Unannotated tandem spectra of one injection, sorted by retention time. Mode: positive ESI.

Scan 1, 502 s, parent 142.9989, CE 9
103.0565 100
106.0722 73
112.9604 19
115.0507 56
116.0496 59
117.0648 51
141.0665 71
142.9997 50

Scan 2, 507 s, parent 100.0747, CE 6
100.0177 25
100.0462 32
100.0771 100

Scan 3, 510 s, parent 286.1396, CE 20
112.0736 6
115.0510 9
119.0445 1
129.9888 1
134.0908 2
135.0414 27
143.0468 13
144.0491 3
145.0614 3
149.1152 1
150.0908 1
151.0994 4
159.0401 6
171.0419 8
172.0451 4
173.0544 3
174.0617 2
175.0783 1
175.1072 2
185.1270 1
201.0513 100
202.0547 4
203.0555 2
215.0977 1
227.0378 1
255.1725 1
258.1297 1
286.1389 24

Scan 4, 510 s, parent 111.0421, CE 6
110.0567 3
111.0419 100
111.0774 8

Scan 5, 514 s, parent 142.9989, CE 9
100.9536 13
102.9964 8
103.0530 40
126.9999 15
128.0596 100
129.0650 17
130.0717 63
141.0666 69

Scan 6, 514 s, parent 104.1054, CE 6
104.0592 2
104.1054 100

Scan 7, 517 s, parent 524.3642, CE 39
104.1052 83
105.1080 22
106.1098 8
108.0860 1
109.0996 2
110.1018 1
120.9636 1
121.1005 1
124.9974 33
126.0006 3
127.0012 4
166.0600 8
167.0611 4
167.9766 1
168.0640 2
184.0701 100
185.0733 38
186.0744 19
202.1039 1
461.1964 1

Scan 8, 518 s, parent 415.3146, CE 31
103.0530 1
107.0453 2
107.0833 5
109.0628 14
109.0990 3
110.0663 2
119.0831 100
120.0867 6
123.0779 2
123.1140 4
129.0682 2
130.0693 2
133.0630 2
133.0978 2
143.0824 2
146.0702 2
147.0776 2
147.1124 2
149.1306 2
159.1155 4
161.1305 2
163.1470 2
173.1293 3
197.1278 2
228.1730 1
253.1909 4
296.2899 2
299.2290 2

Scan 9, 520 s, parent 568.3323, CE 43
101.0584 1
104.1052 100
105.1093 1
119.0471 5
119.0831 3
121.0896 1
124.9976 12
129.0494 1
131.0836 3
134.0983 1
135.1127 2
141.0637 2
146.9786 8
147.9848 1
160.1134 1
161.1290 3
166.0602 7
184.0700 81
185.0508 1
185.0741 4
188.9792 2
204.1749 1
507.2493 2

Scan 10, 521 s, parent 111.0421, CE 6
110.0659 1
110.9666 2
111.0420 100
111.0788 3

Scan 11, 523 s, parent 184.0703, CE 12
104.1040 3
124.9983 94
127.0195 5
129.0652 4
141.9784 5
142.0734 2
142.9973 4
166.0593 7
184.0708 100

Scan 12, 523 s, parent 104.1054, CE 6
104.0559 8
104.1047 100

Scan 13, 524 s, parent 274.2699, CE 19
102.0880 7
106.0866 17
114.9820 6
116.0516 2
117.0496 1
133.0634 1
135.0759 2
143.0798 1
144.0855 3
156.0899 3
157.0304 2
158.9702 2
161.0940 1
177.0885 2
178.0508 3
185.1296 3
217.0944 1
227.1012 3
230.2444 3
233.1471 1
233.1872 2
235.1698 1
241.0460 1
246.0980 2
255.2431 2
256.2606 13
257.2622 2
274.2700 100

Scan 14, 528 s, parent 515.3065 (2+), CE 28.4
104.1051 100
123.1136 3
133.0840 5
136.9284 2
162.9437 7
181.0219 3
184.0700 8
185.0695 3
192.9545 3
203.0455 4
236.9776 4
240.0973 5
260.9187 5
313.2688 5
316.9454 3
329.6345 4
331.1233 2
395.1728 3
399.1729 3
419.1746 4
431.1786 4
457.2257 4
478.2555 4
478.3225 9
479.3245 3
485.7708 4
567.1703 3
658.2682 2

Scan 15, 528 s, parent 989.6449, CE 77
100.0381 5
104.1057 100
123.1133 15
135.1123 13
146.9850 13
184.0696 61
290.9296 6
450.2824 9
522.2696 6
705.4318 5

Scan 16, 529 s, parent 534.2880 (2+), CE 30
104.1047 100
104.3261 4
105.0664 3
105.1094 11
107.0435 4
121.0624 13
123.1134 5
124.9950 6
133.0839 14
137.0574 4
146.9776 9
165.0878 7
180.5236 4
184.0684 25
186.0751 4
193.1189 4
195.0502 4
196.0447 9
211.0287 8
233.1868 6
240.0946 11
244.9415 5
304.0151 6
429.2215 4
462.2710 4
475.2152 22
512.2737 5
532.3511 6

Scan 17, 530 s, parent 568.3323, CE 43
103.0359 2
104.1046 92
105.0676 2
105.1070 8
117.0674 2
119.0446 5
123.1160 1
124.9981 31
133.0838 2
146.9761 1
157.0992 3
166.0601 8
181.0260 3
183.1129 1
184.0696 100
258.1022 1
507.2491 1

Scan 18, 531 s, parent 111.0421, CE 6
111.0418 100
111.0772 12

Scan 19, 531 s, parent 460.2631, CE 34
104.0417 3
104.0609 4
107.0836 32
108.0866 6
109.0620 3
109.0997 3
111.0415 6
117.0674 4
119.0832 100
120.0866 19
121.0623 3
121.1006 3
129.0529 6
131.0814 3
133.0636 3
133.0838 1
135.0780 35
136.0815 3
142.0734 1
146.9796 14
153.0456 2
162.1115 1
164.1485 3
185.1263 4
205.0952 3
288.2365 4
313.2692 4
343.1851 2

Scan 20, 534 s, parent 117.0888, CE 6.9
100.1081 100

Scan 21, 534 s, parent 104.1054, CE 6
104.1047 100
104.5438 3

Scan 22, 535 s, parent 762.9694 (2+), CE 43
104.1053 100
124.9945 3
162.9462 2
184.0691 33
240.0915 6
272.9612 5
303.1572 2
313.2733 17
320.6295 8
386.2615 5
419.1836 3
431.1801 6
462.2745 9
478.2473 7
478.3252 4
496.3264 6
498.1602 4
518.3076 2
743.5135 5

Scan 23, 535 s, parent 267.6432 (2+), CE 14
105.0679 11
107.0851 18
111.5102 16
119.0819 6
121.0611 14
121.0976 12
129.0680 11
131.0789 8
145.1000 31
148.5276 25
150.9429 36
157.0962 11
175.1433 12
177.1653 21
185.1321 17
187.1452 18
207.0632 7
207.1127 10
208.0618 11
208.9716 7
213.1561 9
225.1540 13
239.1751 17
240.0975 7
248.1609 6
267.6435 12
269.2210 100
270.2253 9

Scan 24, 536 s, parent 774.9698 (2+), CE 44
104.1055 100
105.1066 8
111.1171 3
165.1267 2
184.0694 38
198.0874 6
241.2429 2
253.2069 1
258.0008 2
333.0064 2
343.0331 3
351.0911 5
363.0683 1
387.1312 7
452.9319 2
475.2137 9
478.3151 4
478.3436 3
495.2263 4
496.3411 2
503.3116 8
550.7098 2
554.2544 2
686.2411 3
975.4870 2

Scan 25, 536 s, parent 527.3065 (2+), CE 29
103.0318 3
104.1049 100
105.1064 7
111.0738 2
123.1129 3
124.9979 5
155.0811 3
162.9426 4
184.0700 28
185.0739 9
186.0724 3
202.1020 3
202.9548 3
227.1975 13
228.1961 4
239.0957 4
240.0961 3
259.1061 3
260.9197 3
279.6383 3
313.2740 2
329.6332 2
415.1891 3
431.1772 2
455.1796 4
478.3224 6
502.3225 3
507.3593 2

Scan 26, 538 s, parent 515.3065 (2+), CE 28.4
104.1049 100
105.1067 2
117.0689 2
124.1239 1
124.9990 3
134.0859 2
162.9449 3
184.0677 6
203.0438 2
223.0516 2
240.0935 4
290.9344 2
295.1884 2
313.2682 4
314.2693 3
316.9460 2
319.9874 2
346.9535 3
359.1758 3
419.1867 3
431.1783 5
463.7500 2
475.2126 2
478.2520 2
478.3242 9
479.3236 5
529.1559 2
555.1689 3

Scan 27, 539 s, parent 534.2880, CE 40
102.0904 8
103.0708 7
104.1052 100
105.1074 4
115.0350 5
123.1171 4
129.0490 5
133.1008 3
136.9280 4
146.9792 16
149.0913 7
166.0595 14
184.0831 4
196.0409 5
211.1018 4
211.9936 6
258.8742 5
265.1399 5
286.0038 4
313.2696 4
341.9568 3
366.0605 5
371.2007 4
420.2346 4
437.2532 3
473.2558 8
492.2238 5
532.3787 8

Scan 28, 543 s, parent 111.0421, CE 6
111.0417 100
111.0792 14
111.3227 1

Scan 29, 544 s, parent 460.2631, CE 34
103.0530 2
105.0675 4
106.0728 3
107.0843 12
110.9705 5
111.0436 5
119.0834 100
120.0509 3
120.0871 5
121.0622 4
121.0970 5
135.0783 23
143.0003 2
146.9799 48
147.1120 5
161.0268 3
165.0923 3
176.9880 3
182.0868 3
219.1673 2
294.0520 2
296.0381 3
313.2682 7
313.7955 3
320.2114 3
345.2039 3
401.1805 2
458.3382 3

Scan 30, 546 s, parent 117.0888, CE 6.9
104.0602 100
115.0500 71

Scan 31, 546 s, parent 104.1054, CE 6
104.0559 3
104.1048 100

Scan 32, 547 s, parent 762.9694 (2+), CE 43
102.0870 5
104.1032 100
117.0006 11
132.1013 12
133.0894 14
174.9400 11
184.0701 55
198.0915 8
227.1994 14
236.9778 9
237.1106 14
270.9799 2
278.1765 4
313.2634 8
327.2859 7
330.9124 20
403.8451 5
475.7365 7
478.2473 7
478.3221 27
485.7787 4
496.3281 18
614.2637 7
667.3658 4
715.2894 7
760.5331 11
773.3597 11
926.4961 7

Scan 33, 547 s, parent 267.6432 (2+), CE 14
109.0987 41
112.9861 12
119.0438 12
119.0854 23
121.0576 21
133.1004 45
138.0877 16
144.0905 18
145.1013 22
147.0837 32
147.1148 21
150.9418 25
163.1502 13
175.1456 20
183.0910 16
183.1700 16
184.0706 14
185.1265 11
193.1163 22
194.1013 18
195.1131 16
207.0583 31
214.1844 19
221.1152 18
227.1390 19
266.1115 12
269.2229 100
269.2670 18

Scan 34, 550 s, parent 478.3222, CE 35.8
104.1021 7
106.9894 5
109.0998 9
111.1134 6
122.9819 5
124.9981 100
136.9245 4
163.0131 67
164.0149 10
166.0589 77
181.0402 9
182.0256 8
184.0659 7
215.0983 10
234.1770 14
247.1514 8
276.1022 4
283.2541 4
289.0155 5
303.2238 3
304.2135 5
364.2769 14
419.2469 8
476.1837 2
476.2380 11
478.3226 35

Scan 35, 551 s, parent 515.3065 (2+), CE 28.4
104.1052 100
105.1094 2
109.0962 1
124.9962 2
148.5260 2
151.0877 1
162.9441 4
181.0225 1
184.0703 4
192.9543 2
203.0389 2
203.0586 2
218.9691 1
222.0154 1
236.9824 2
240.0957 2
313.2693 6
316.9456 2
329.6403 1
344.6412 1
359.1718 3
419.1847 1
431.1809 7
478.2473 2
478.3230 8
485.7604 1
555.1698 2
658.2627 2

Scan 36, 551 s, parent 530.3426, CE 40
104.1055 100
105.0680 4
105.1096 8
107.0823 3
109.0636 8
109.0994 5
111.0769 3
118.9190 4
123.1141 3
124.9993 9
131.0593 3
133.0984 22
146.9802 4
147.1118 3
149.0916 10
150.0958 3
153.0866 3
162.9429 29
163.0122 6
166.0683 5
171.0999 4
184.0711 9
192.9547 18
203.0441 9
235.1425 3
242.9073 5
258.2085 3
295.1897 7

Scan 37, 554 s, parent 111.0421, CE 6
111.0421 100
111.0767 1

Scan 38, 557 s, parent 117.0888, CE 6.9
117.0686 100

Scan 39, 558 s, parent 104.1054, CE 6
104.1054 100
104.3339 2
104.5467 1

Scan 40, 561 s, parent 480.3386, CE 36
101.0232 2
104.1055 100
105.1080 7
106.9858 5
108.9435 5
124.9370 3
124.9975 64
133.0998 2
136.9974 5
137.1367 3
145.9747 3
151.0176 3
163.0126 17
164.0133 2
164.0684 1
165.1588 3
166.0603 18
168.0363 1
179.1006 2
181.0217 15
184.0711 31
210.0860 2
240.0958 14
305.2247 2
328.1497 2
337.2702 2
419.2443 3
478.3456 2

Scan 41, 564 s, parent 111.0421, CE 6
110.0581 2
110.9653 1
111.0417 100
111.0781 5

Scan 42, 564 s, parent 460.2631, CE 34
103.0379 2
103.0530 3
107.0828 18
109.0635 3
109.0980 8
111.0401 3
114.0927 4
119.0829 100
120.0869 11
121.0984 4
123.1160 7
124.9952 4
129.0500 4
135.0769 36
136.0811 4
146.9768 9
147.1167 3
157.0960 2
173.0249 3
182.1011 3
184.0845 4
195.1390 3
226.0624 2
295.1642 2
309.1777 2
313.2698 3
429.2431 2
441.2022 2

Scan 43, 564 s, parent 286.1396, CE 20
103.0530 1
107.0477 3
108.0403 2
109.0635 3
112.0739 15
115.0521 15
117.0701 3
135.0416 41
136.0427 3
143.0461 17
144.0646 2
151.0972 5
155.0814 2
159.0410 4
171.0426 17
173.0568 9
186.1836 2
187.1116 2
189.1348 2
201.0508 100
201.1228 3
202.0533 8
205.1532 2
218.1496 2
255.0737 3
256.2582 1
268.2940 2
286.1404 28

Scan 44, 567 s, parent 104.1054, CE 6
104.0679 6
104.1048 100

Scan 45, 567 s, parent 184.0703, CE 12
100.9601 5
104.1030 16
105.0305 6
124.9987 51
125.0231 2
125.9894 5
127.0210 10
127.0549 1
141.0668 8
143.0006 3
143.0832 7
166.0597 10
170.1072 5
184.0710 100

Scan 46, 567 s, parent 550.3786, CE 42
101.0378 1
104.1052 68
105.1075 3
119.0474 1
124.9979 24
125.9979 1
146.9790 1
166.0605 14
184.0703 100
185.0744 6
186.0753 3
266.0922 3
284.1038 1

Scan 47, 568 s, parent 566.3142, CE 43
101.0372 5
104.1055 100
105.0712 4
105.1071 9
119.0477 4
123.1141 3
124.9988 11
131.0865 3
136.9306 5
141.1022 5
145.0885 5
146.9787 9
159.1102 4
162.9458 3
165.0067 3
166.0598 11
184.0720 14
203.0044 4
224.0790 3
229.0755 3
236.1396 3
255.0672 6
266.0904 7
301.2445 4
320.0744 3
337.0163 3
461.3161 3
507.2404 7

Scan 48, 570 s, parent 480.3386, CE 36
104.1055 100
105.1004 5
106.0713 3
106.9883 4
112.9898 2
119.0818 5
124.9976 38
133.0959 2
147.1153 2
163.0100 6
163.1063 2
166.0592 31
167.0620 4
181.0222 21
184.0706 42
185.0731 7
224.1059 3
240.1004 7
244.1292 6
261.2330 2
271.1650 2
304.2255 2
305.2279 2
306.2333 4
405.2647 2
425.3276 1
478.2956 3
478.3359 3

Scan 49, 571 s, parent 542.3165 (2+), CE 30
102.0882 10
104.1051 100
105.1105 4
121.1000 3
123.1146 4
125.0882 2
146.9795 14
151.0912 2
162.9452 3
163.0129 3
177.1118 2
184.0471 3
184.0703 23
203.0389 2
216.5348 3
240.0924 3
283.2556 3
284.0989 2
284.8859 2
321.6410 3
337.2666 5
340.3159 8
341.3447 2
359.2559 2
455.1731 2
483.2401 40
488.7526 2
507.3977 2

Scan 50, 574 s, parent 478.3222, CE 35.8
107.0829 13
109.0612 15
111.0777 14
113.0936 11
115.8518 9
119.0824 27
120.0757 18
124.9990 100
133.0635 12
135.0800 8
144.0682 8
145.1031 12
159.0598 11
161.1327 15
163.0144 36
166.0580 20
181.0216 10
184.0709 34
184.0896 15
187.1075 9
192.0990 10
202.1031 7
229.1024 8
305.2262 20
321.1968 12
342.3167 9
419.2594 14
478.3212 18

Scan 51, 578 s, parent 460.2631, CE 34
105.0704 2
107.0839 22
108.0619 2
108.0869 2
109.0612 4
109.0998 2
111.0410 6
111.0782 5
113.0916 2
119.0831 100
120.0867 10
121.0980 3
129.0688 2
131.0840 2
133.0605 5
133.0998 2
135.0777 39
145.0985 6
146.9847 8
147.1152 2
151.0704 2
153.0497 2
173.0153 3
184.0670 2
202.0986 3
202.1271 3
287.1544 2
383.2217 2

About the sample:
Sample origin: Homo sapiens
Acquired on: Agilent 6550 QTOF
Method: RPLC positive mode
Clinical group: unexplained infertility
Material: follicular fluid
Sample: sample source: Follicular fluid; fertility status: UI
Project: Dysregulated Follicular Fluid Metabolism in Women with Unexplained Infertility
